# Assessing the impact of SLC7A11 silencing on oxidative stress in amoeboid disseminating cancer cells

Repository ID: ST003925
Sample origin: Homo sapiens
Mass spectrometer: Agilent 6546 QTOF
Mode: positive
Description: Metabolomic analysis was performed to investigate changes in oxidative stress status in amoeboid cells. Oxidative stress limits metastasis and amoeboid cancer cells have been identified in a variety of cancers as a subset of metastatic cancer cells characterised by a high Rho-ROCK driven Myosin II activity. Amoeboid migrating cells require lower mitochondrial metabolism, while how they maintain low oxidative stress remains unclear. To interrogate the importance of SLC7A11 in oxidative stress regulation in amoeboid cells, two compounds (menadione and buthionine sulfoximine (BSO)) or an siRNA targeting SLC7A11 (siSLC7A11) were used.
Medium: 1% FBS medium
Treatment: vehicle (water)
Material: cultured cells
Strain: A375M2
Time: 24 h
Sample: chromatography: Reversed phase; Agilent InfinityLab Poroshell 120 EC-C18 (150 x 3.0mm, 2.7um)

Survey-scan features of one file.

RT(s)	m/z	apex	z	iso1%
1185	585.258	1.1e4	-	-
1186	340.392	3.7e4	1	28
1186	629.488	1.4e4	1	43
1187	883.712	9.5e3	-	-
1187	792.562	8.5e3	1	56
1187	797.521	7.2e3	1	74
1187	773.583	5.5e3	-	-
1188	381.144	1.3e4	1	29
1188	365.113	1.1e4	-	-
1189	499.222	1.7e4	-	-
1189	796.538	8.9e3	-	-
1189	147.079	8.8e3	-	-
1189	119.085	5.4e3	-	-
1190	753.494	6.7e3	-	-
1191	365.149	1.7e4	-	-
1191	163.075	1.1e4	-	-
1191	752.512	1.0e4	-	-
1191	748.536	9.7e3	1	57
1191	613.294	7.3e3	-	-
1191	468.387	5.7e3	-	-
1192	479.259	3.0e4	1	31
1192	568.454	1.2e4	-	-
1192	227.127	7.2e3	-	-
1192	474.304	6.5e3	-	-
1193	437.192	2.2e4	-	-
1193	327.214	1.3e4	-	-
1193	458.283	7.1e3	-	-
1194	505.181	3.4e4	1	27
1194	1019.605	1.4e4	1	58
1194	704.512	1.3e4	1	45
1194	530.421	1.0e4	-	-
1194	709.469	9.8e3	-	-
1195	512.283	1.5e4	-	-
1195	708.484	1.1e4	-	-
1195	526.273	7.7e3	-	-
1196	366.137	1.2e4	-	-
1197	293.173	3.6e4	-	-
